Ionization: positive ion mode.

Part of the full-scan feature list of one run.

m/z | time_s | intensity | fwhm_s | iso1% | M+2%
149.041 | 5 | 6.2e0 | 4 | - | -
139.029 | 6 | 5.1e0 | 3 | - | -
124.956 | 7 | 3.0e0 | 4 | - | -
114.964 | 7 | 9.1e0 | 4 | - | -
107.951 | 7 | 8.1e0 | 3 | - | -
118.941 | 8 | 5.1e0 | 5 | - | -
117.940 | 8 | 1.9e1 | 7 | - | -
100.515 | 8 | 5.1e0 | 4 | - | -
131.971 | 9 | 4.1e0 | 4 | - | -
297.085 | 10 | 4.1e0 | 4 | - | -
111.030 | 11 | 7.5e0 | 4 | - | -
163.936 | 11 | 7.1e0 | 3 | - | -
139.021 | 11 | 2.0e0 | 5 | - | -
182.982 | 12 | 1.6e1 | 7 | - | -
159.969 | 12 | 1.2e1 | 4 | - | -
115.969 | 13 | 9.1e0 | 2 | - | -
131.931 | 13 | 3.0e0 | 4 | - | -
117.935 | 14 | 2.0e1 | 10 | - | -
101.968 | 14 | 4.1e0 | 4 | - | -
107.961 | 15 | 8.1e0 | 5 | - | -
100.507 | 16 | 2.0e0 | 5 | - | -
114.971 | 16 | 1.8e1 | 7 | - | -
156.965 | 16 | 7.0e0 | 4 | - | -
186.958 | 17 | 3.8e1 | 5 | - | -
139.964 | 17 | 9.1e0 | 4 | - | -
182.959 | 17 | 9.8e0 | 9 | - | -
118.946 | 17 | 8.1e0 | 8 | - | -
236.949 | 17 | 7.1e0 | 4 | - | -
142.971 | 18 | 1.2e1 | 5 | - | -
102.013 | 18 | 7.7e0 | 10 | - | -
163.935 | 19 | 4.1e0 | 4 | - | -
142.962 | 19 | 1.6e1 | 5 | - | -
186.962 | 20 | 3.1e1 | 12 | - | -
158.009 | 20 | 1.2e1 | 5 | - | -
159.970 | 21 | 1.2e1 | 6 | - | -
117.937 | 22 | 2.5e1 | 5 | - | -
102.018 | 22 | 7.1e0 | 8 | - | -
242.890 | 22 | 4.1e0 | 4 | - | -
115.973 | 22 | 4.1e0 | 4 | - | -
128.032 | 23 | 4.1e0 | 4 | - | -
125.968 | 24 | 5.1e0 | 3 | - | -
115.969 | 25 | 7.1e0 | 4 | - | -
253.856 | 25 | 3.0e0 | 4 | - | -
130.010 | 26 | 4.1e0 | 3 | - | -
158.005 | 27 | 1.3e1 | 7 | - | -
139.964 | 27 | 1.3e1 | 9 | - | -
258.885 | 28 | 1.3e1 | 3 | - | -
145.933 | 29 | 2.0e1 | 5 | - | -
145.968 | 29 | 5.9e0 | 5 | - | -
117.938 | 31 | 2.1e1 | 6 | - | -
159.962 | 31 | 1.2e1 | 5 | - | -
115.968 | 31 | 6.1e0 | 4 | - | -
143.960 | 32 | 2.3e1 | 8 | - | -
102.090 | 32 | 4.1e0 | 4 | - | -
158.005 | 32 | 1.0e1 | 6 | - | -
182.986 | 33 | 8.1e0 | 5 | - | -
125.993 | 33 | 2.0e0 | 3 | - | -
241.886 | 33 | 1.2e1 | 4 | - | -
163.947 | 34 | 1.0e1 | 3 | - | -
106.996 | 34 | 2.0e0 | 6 | - | -
281.065 | 35 | 5.1e0 | 4 | - | -
125.969 | 35 | 4.1e0 | 4 | - | -
149.955 | 36 | 9.1e0 | 4 | - | -
151.948 | 36 | 3.0e0 | 4 | - | -
102.013 | 36 | 6.1e0 | 6 | - | -
114.970 | 37 | 1.2e1 | 6 | - | -
112.955 | 37 | 9.1e0 | 5 | - | -
131.968 | 37 | 3.0e0 | 3 | - | -
100.505 | 37 | 2.0e0 | 7 | - | -
143.962 | 38 | 2.4e1 | 9 | - | -
128.035 | 38 | 4.1e0 | 3 | - | -
107.964 | 39 | 5.1e0 | 4 | - | -
130.968 | 39 | 3.9e1 | 4 | - | -
195.914 | 40 | 6.1e0 | 2 | - | -
146.166 | 41 | 3.6e1 | 5 | - | -
303.885 | 41 | 8.1e0 | 6 | - | -
562.788 | 42 | 8.1e0 | 3 | - | -
556.852 | 42 | 3.0e1 | 4 | - | -
526.901 | 42 | 2.9e1 | 4 | - | -
712.762 | 42 | 1.6e1 | 3 | - | -
472.834 | 43 | 3.4e1 | 3 | - | -
117.947 | 43 | 3.0e1 | 5 | - | -
613.853 | 43 | 2.5e1 | 3 | - | -
123.046 | 43 | 2.5e1 | 3 | - | -
115.993 | 43 | 1.8e1 | 5 | - | -
302.903 | 43 | 1.5e1 | 3 | - | -
300.904 | 43 | 3.7e1 | 3 | - | -
296.941 | 43 | 3.1e1 | 2 | - | -
132.999 | 43 | 2.6e1 | 3 | - | -
105.006 | 43 | 1.9e1 | 4 | - | -
153.034 | 44 | 2.6e1 | 2 | - | -
156.017 | 44 | 1.7e1 | 3 | - | -
105.964 | 44 | 1.3e1 | 3 | - | -
1033.508 | 47 | 4.1e1 | 3 | - | -
1207.439 | 47 | 4.1e1 | 3 | - | -
116.037 | 50 | 3.2e1 | 3 | - | -
298.994 | 51 | 3.4e1 | 4 | - | -
249.040 | 53 | 3.5e1 | 4 | - | -
202.952 | 53 | 1.9e1 | 4 | - | -
161.096 | 56 | 3.6e1 | 5 | - | -
115.039 | 56 | 3.4e1 | 4 | - | -
708.212 | 56 | 3.1e1 | 3 | - | -
152.057 | 57 | 3.6e1 | 3 | - | -
696.217 | 57 | 2.9e1 | 4 | - | -
784.225 | 58 | 3.2e1 | 4 | - | -
867.771 | 58 | 1.9e1 | 3 | - | -
487.039 | 59 | 1.8e1 | 11 | - | -
102.058 | 59 | 1.4e1 | 3 | - | -
1201.239 | 59 | 3.7e1 | 3 | - | -
777.126 | 59 | 3.3e1 | 3 | - | -
1232.154 | 59 | 9.1e0 | 4 | - | -
740.161 | 60 | 3.0e1 | 3 | - | -
104.068 | 60 | 1.0e1 | 7 | - | -
494.020 | 60 | 2.5e1 | 3 | - | -
860.126 | 60 | 1.9e1 | 4 | - | -
603.112 | 60 | 1.1e1 | 4 | - | -
774.127 | 60 | 8.1e0 | 2 | - | -
433.020 | 61 | 2.5e1 | 3 | - | -
463.065 | 61 | 1.5e1 | 5 | - | -
890.038 | 62 | 1.6e1 | 3 | - | -
530.072 | 62 | 2.1e1 | 5 | - | -
134.048 | 62 | 1.8e1 | 3 | - | -
363.005 | 62 | 1.8e1 | 4 | - | -
533.057 | 62 | 1.3e1 | 8 | - | -
105.110 | 62 | 1.0e1 | 2 | - | -
321.970 | 63 | 2.1e1 | 2 | - | -
136.065 | 63 | 5.7e0 | 4 | - | -
129.022 | 64 | 1.1e1 | 4 | - | -
143.959 | 64 | 9.2e0 | 5 | - | -
171.029 | 64 | 5.1e0 | 4 | - | -
189.038 | 64 | 1.9e1 | 9 | - | -
437.007 | 64 | 3.0e0 | 3 | - | -
106.058 | 65 | 1.4e1 | 3 | - | -
543.138 | 66 | 3.2e1 | 5 | - | -
396.032 | 66 | 3.4e1 | 5 | - | -
321.964 | 67 | 3.3e1 | 4 | - | -
361.990 | 67 | 2.9e1 | 5 | - | -
139.040 | 67 | 2.5e1 | 5 | - | -
275.997 | 67 | 3.3e1 | 4 | - | -
476.160 | 68 | 9.1e0 | 4 | - | -
115.042 | 68 | 1.5e1 | 4 | - | -
265.020 | 68 | 1.4e1 | 4 | - | -
157.013 | 69 | 1.2e1 | 4 | - | -
138.058 | 69 | 7.1e0 | 6 | - | -
322.587 | 69 | 7.1e0 | 5 | - | -
148.060 | 70 | 2.9e1 | 10 | - | -
131.091 | 70 | 2.7e1 | 8 | - | -
147.079 | 70 | 2.1e1 | 6 | - | -
161.091 | 70 | 5.5e0 | 3 | - | -
101.020 | 70 | 6.1e0 | 6 | - | -
307.081 | 70 | 5.8e0 | 6 | - | -
133.058 | 70 | 3.0e0 | 5 | - | -
306.002 | 71 | 1.7e1 | 4 | - | -
227.974 | 71 | 4.1e0 | 3 | - | -
202.959 | 72 | 1.2e1 | 5 | - | -
297.094 | 72 | 6.1e0 | 5 | - | -
322.089 | 72 | 2.1e1 | 5 | - | -
102.057 | 72 | 4.3e0 | 5 | - | -
396.043 | 73 | 2.2e1 | 5 | - | -
143.963 | 73 | 1.2e1 | 8 | - | -
349.982 | 73 | 9.2e0 | 4 | - | -
486.032 | 73 | 8.1e0 | 2 | - | -
275.991 | 74 | 3.2e1 | 5 | - | -
130.966 | 74 | 2.4e1 | 7 | - | -
145.930 | 74 | 7.3e0 | 3 | - | -
114.972 | 75 | 1.3e1 | 7 | - | -
185.938 | 75 | 4.1e0 | 4 | - | -
135.944 | 75 | 3.0e0 | 4 | - | -
152.058 | 75 | 3.1e1 | 4 | - | -
112.955 | 75 | 7.1e0 | 4 | - | -
298.944 | 76 | 6.1e0 | 4 | - | -
130.048 | 76 | 1.7e1 | 3 | - | -
114.073 | 76 | 7.9e0 | 6 | - | -
115.038 | 77 | 1.5e1 | 10 | - | -
259.960 | 77 | 1.0e1 | 4 | - | -
145.968 | 77 | 9.8e0 | 5 | - | -
101.025 | 78 | 1.0e1 | 5 | - | -
109.030 | 78 | 4.1e0 | 4 | - | -
308.092 | 78 | 1.8e1 | 4 | - | -
503.209 | 78 | 9.1e0 | 3 | - | -
167.000 | 78 | 8.1e0 | 5 | - | -
157.016 | 79 | 1.5e1 | 5 | - | -
132.083 | 79 | 7.1e0 | 5 | - | -
322.082 | 80 | 3.5e1 | 5 | - | -
169.011 | 80 | 2.7e1 | 3 | - | -
186.007 | 81 | 1.7e1 | 3 | - | -
145.930 | 81 | 8.1e0 | 5 | - | -
143.033 | 82 | 1.7e1 | 6 | - | -
141.018 | 82 | 1.0e1 | 3 | - | -
212.950 | 82 | 5.1e0 | 3 | - | -
290.139 | 82 | 7.1e0 | 5 | - | -
139.968 | 82 | 6.1e0 | 4 | - | -
158.964 | 83 | 4.1e1 | 21 | - | -
148.063 | 83 | 2.0e1 | 6 | - | -
269.969 | 83 | 1.3e1 | 6 | - | -
425.016 | 83 | 4.1e0 | 5 | - | -
322.092 | 84 | 3.1e1 | 3 | 23 | -
161.043 | 84 | 6.1e0 | 4 | - | -
129.017 | 84 | 9.7e0 | 3 | - | -
157.012 | 85 | 1.1e1 | 4 | - | -
114.981 | 85 | 1.0e1 | 3 | - | -
101.024 | 85 | 9.3e0 | 5 | - | -
406.153 | 85 | 4.1e0 | 5 | - | -
175.028 | 85 | 1.1e1 | 5 | - | -
604.073 | 85 | 4.1e0 | 5 | - | -
104.054 | 86 | 2.8e1 | 4 | - | -
128.949 | 86 | 2.5e1 | 5 | - | -
277.028 | 86 | 2.9e1 | 3 | - | -
112.964 | 86 | 8.1e0 | 4 | - | -
320.142 | 87 | 2.2e1 | 5 | - | -
148.064 | 87 | 2.1e1 | 4 | - | -
257.952 | 88 | 1.6e1 | 3 | - | -
123.061 | 88 | 7.4e0 | 3 | - | -
664.125 | 88 | 1.9e1 | 3 | - | -
524.075 | 88 | 1.6e1 | 3 | - | -
189.043 | 88 | 1.2e1 | 10 | - | -
123.010 | 88 | 1.2e1 | 4 | - | -
243.987 | 88 | 9.7e0 | 5 | - | -
161.040 | 88 | 3.0e0 | 5 | - | -
125.026 | 89 | 3.9e1 | 4 | - | -
113.023 | 89 | 3.8e1 | 4 | - | -
137.048 | 89 | 7.1e0 | 4 | - | -
143.034 | 89 | 3.9e1 | 4 | - | -
141.019 | 89 | 2.8e1 | 3 | - | -
104.106 | 89 | 1.5e1 | 5 | - | -
514.138 | 89 | 1.1e1 | 6 | - | -
147.029 | 90 | 2.7e1 | 3 | - | -
116.071 | 90 | 1.0e1 | 3 | - | -
323.081 | 90 | 1.0e1 | 5 | - | -
453.999 | 90 | 7.3e0 | 5 | - | -
106.052 | 90 | 7.1e0 | 3 | - | -
591.080 | 90 | 6.1e0 | 4 | - | -
111.011 | 90 | 3.6e1 | 3 | - | -
291.964 | 90 | 2.1e1 | 4 | - | -
201.958 | 91 | 2.6e1 | 5 | - | -
175.019 | 91 | 8.3e0 | 5 | - | -
229.161 | 91 | 3.5e1 | 5 | - | -
346.127 | 91 | 1.9e1 | 4 | - | -
175.111 | 93 | 8.1e0 | 5 | - | -
261.054 | 93 | 7.1e0 | 3 | - | -
281.053 | 93 | 5.1e0 | 3 | - | -
276.002 | 94 | 1.2e1 | 4 | - | -
152.070 | 94 | 5.1e0 | 9 | - | -
145.935 | 94 | 8.1e0 | 5 | - | -
117.935 | 95 | 9.0e0 | 5 | - | -
107.954 | 95 | 4.1e0 | 3 | - | -
106.991 | 96 | 3.0e0 | 4 | - | -
117.939 | 96 | 9.1e0 | 3 | - | -
118.070 | 97 | 3.3e1 | 3 | - | -
113.966 | 97 | 3.0e1 | 30 | - | -
104.105 | 97 | 9.7e0 | 4 | - | -
163.092 | 97 | 6.1e0 | 3 | - | -
246.971 | 97 | 3.0e0 | 3 | - | -
211.966 | 98 | 2.6e1 | 4 | - | -
114.078 | 98 | 5.4e0 | 5 | - | -
104.112 | 99 | 1.0e1 | 3 | - | -
145.055 | 99 | 8.1e0 | 4 | - | -
396.034 | 99 | 8.1e0 | 7 | - | -
107.951 | 99 | 3.0e0 | 4 | - | -
127.039 | 100 | 1.0e1 | 4 | - | -
365.100 | 100 | 5.1e0 | 8 | - | -
189.962 | 101 | 2.0e0 | 3 | - | -
128.953 | 101 | 3.3e1 | 10 | - | -
229.154 | 102 | 7.1e0 | 3 | - | -
145.936 | 102 | 2.2e1 | 8 | - | -
186.960 | 102 | 1.4e1 | 8 | - | -
207.046 | 102 | 6.1e0 | 3 | - | -
129.964 | 103 | 4.1e0 | 3 | - | -
409.067 | 103 | 4.1e0 | 4 | - | -
131.968 | 103 | 3.0e0 | 6 | - | -
397.034 | 103 | 3.0e0 | 4 | - | -
140.963 | 103 | 5.2e0 | 2 | - | -
305.975 | 104 | 1.3e1 | 4 | - | -
245.080 | 104 | 3.0e0 | 2 | - | -
101.027 | 105 | 9.1e0 | 6 | - | -
193.924 | 105 | 6.1e0 | 5 | - | -
114.073 | 105 | 5.1e0 | 6 | - | -
143.959 | 105 | 2.0e1 | 7 | - | -
117.938 | 106 | 1.4e1 | 2 | - | -
102.089 | 106 | 3.0e0 | 4 | - | -
172.064 | 106 | 1.2e1 | 3 | - | -
202.958 | 106 | 7.1e0 | 4 | - | -
179.068 | 106 | 4.1e0 | 5 | - | -
113.970 | 107 | 2.6e1 | 5 | - | -
190.068 | 107 | 1.4e1 | 3 | - | -
144.060 | 107 | 3.0e0 | 5 | - | -
228.040 | 107 | 3.0e0 | 4 | - | -
101.941 | 107 | 2.0e0 | 8 | - | -
186.960 | 108 | 1.8e1 | 2 | - | -
130.089 | 108 | 1.9e1 | 4 | - | -
349.043 | 108 | 4.1e0 | 4 | - | -
102.093 | 109 | 3.0e0 | 5 | - | -
139.957 | 110 | 3.0e0 | 4 | - | -
245.085 | 110 | 2.4e1 | 3 | - | -
113.964 | 111 | 2.7e1 | 3 | - | -
230.159 | 111 | 3.0e0 | 4 | - | -
149.958 | 111 | 3.0e0 | 3 | - | -
156.968 | 111 | 6.1e0 | 5 | - | -
145.016 | 112 | 1.0e1 | 2 | - | -
337.090 | 112 | 9.1e0 | 5 | - | -
139.965 | 112 | 5.1e0 | 3 | - | -
184.087 | 112 | 1.0e1 | 4 | - | -
148.055 | 112 | 9.8e0 | 4 | - | -
119.051 | 113 | 3.1e1 | 3 | - | -
538.132 | 113 | 3.1e1 | 4 | - | -
361.004 | 113 | 1.4e1 | 5 | - | -
117.015 | 113 | 4.1e0 | 6 | - | -
102.020 | 113 | 1.0e1 | 3 | - | -
260.158 | 115 | 2.0e1 | 3 | - | -
219.052 | 115 | 1.4e1 | 3 | - | -
316.097 | 115 | 6.1e0 | 4 | - | -
142.053 | 116 | 3.5e1 | 4 | - | -
205.033 | 116 | 3.1e1 | 8 | - | -
169.014 | 116 | 3.1e1 | 4 | - | -
241.159 | 116 | 2.7e1 | 8 | - | -
111.014 | 117 | 1.3e1 | 4 | - | -
115.971 | 118 | 6.1e0 | 9 | - | -
121.066 | 119 | 1.9e1 | 2 | - | -
247.127 | 119 | 2.5e1 | 3 | - | -
158.004 | 119 | 1.1e1 | 5 | - | -
219.135 | 120 | 2.8e1 | 2 | - | -
163.094 | 120 | 8.1e0 | 4 | - | -
141.008 | 120 | 3.0e0 | 4 | - | -
318.935 | 120 | 2.0e0 | 5 | - | -
117.934 | 121 | 9.1e0 | 9 | - | -
811.253 | 121 | 3.0e0 | 3 | - | -
111.983 | 121 | 4.1e0 | 4 | - | -
116.071 | 122 | 2.0e1 | 4 | - | -
154.971 | 122 | 6.1e0 | 4 | - | -
175.056 | 122 | 3.0e0 | 4 | - | -
329.888 | 122 | 3.0e0 | 2 | - | -
133.109 | 123 | 3.1e1 | 4 | - | -
322.094 | 123 | 1.3e1 | 3 | - | -
193.131 | 123 | 6.1e0 | 5 | - | -
288.195 | 124 | 2.0e1 | 3 | - | -
114.068 | 124 | 5.2e0 | 4 | - | -
114.976 | 125 | 1.2e1 | 3 | - | -
240.113 | 125 | 5.1e0 | 3 | - | -
119.054 | 125 | 2.0e0 | 4 | - | -
102.014 | 125 | 7.7e0 | 5 | - | -
112.964 | 126 | 1.0e1 | 6 | - | -
100.510 | 126 | 7.1e0 | 6 | - | -
100.513 | 126 | 9.1e0 | 4 | - | -
145.927 | 127 | 1.0e1 | 6 | - | -
130.010 | 127 | 8.4e0 | 2 | - | -
148.062 | 127 | 5.1e0 | 7 | - | -
130.082 | 127 | 3.0e0 | 3 | - | -
171.030 | 127 | 3.2e1 | 2 | - | -
153.022 | 127 | 1.5e1 | 4 | - | -
130.066 | 127 | 5.1e0 | 5 | - | -
158.003 | 129 | 1.4e1 | 6 | - | -
115.959 | 130 | 6.1e0 | 4 | - | -
104.108 | 130 | 5.1e0 | 4 | - | -
145.047 | 131 | 1.0e1 | 3 | - | -
114.972 | 132 | 1.6e1 | 14 | - | -
111.020 | 132 | 1.6e1 | 5 | - | -
175.094 | 132 | 8.1e0 | 3 | - | -
130.049 | 132 | 5.1e0 | 8 | - | -
186.955 | 133 | 2.7e1 | 6 | - | -
143.044 | 133 | 6.5e0 | 4 | - | -
348.066 | 133 | 3.0e0 | 5 | - | -
117.938 | 133 | 1.0e1 | 7 | - | -
258.893 | 133 | 5.1e0 | 4 | - | -
102.011 | 134 | 6.1e0 | 4 | - | -
115.966 | 135 | 6.1e0 | 4 | - | -
137.970 | 135 | 7.1e0 | 3 | - | -
145.933 | 136 | 1.6e1 | 6 | - | -
191.082 | 136 | 1.8e1 | 2 | - | -
209.050 | 136 | 1.6e1 | 3 | - | -
193.926 | 136 | 4.1e0 | 4 | - | -
112.959 | 137 | 1.4e1 | 5 | - | -
151.095 | 137 | 1.2e1 | 3 | - | -
117.932 | 137 | 3.5e0 | 4 | - | -
129.028 | 137 | 5.1e0 | 3 | - | -
109.029 | 138 | 8.6e0 | 3 | - | -
112.019 | 138 | 7.1e0 | 4 | - | -
347.199 | 138 | 7.1e0 | 5 | - | -
140.963 | 139 | 7.1e0 | 7 | - | -
303.165 | 139 | 5.1e0 | 4 | - | -
102.014 | 139 | 4.6e0 | 5 | - | -
186.959 | 140 | 2.8e1 | 8 | - | -
154.985 | 140 | 6.1e0 | 7 | - | -
111.965 | 140 | 5.1e0 | 4 | - | -
283.131 | 141 | 2.4e1 | 2 | - | -
275.892 | 141 | 6.5e0 | 5 | - | -
111.017 | 141 | 1.3e1 | 10 | - | -
179.050 | 142 | 1.3e1 | 3 | - | -
110.017 | 142 | 7.1e0 | 4 | - | -
208.942 | 142 | 6.1e0 | 5 | - | -
114.068 | 142 | 3.0e0 | 5 | - | -
128.954 | 143 | 4.1e1 | 27 | - | -
109.022 | 143 | 4.1e0 | 4 | - | -
115.964 | 144 | 1.0e1 | 7 | - | -
322.085 | 144 | 8.5e0 | 3 | - | -
303.881 | 144 | 6.9e0 | 4 | - | -
158.003 | 145 | 1.9e1 | 13 | - | -
102.092 | 145 | 3.0e0 | 8 | - | -
143.956 | 146 | 8.1e0 | 5 | - | -
149.953 | 146 | 3.0e0 | 4 | - | -
114.974 | 147 | 1.6e1 | 6 | - | -
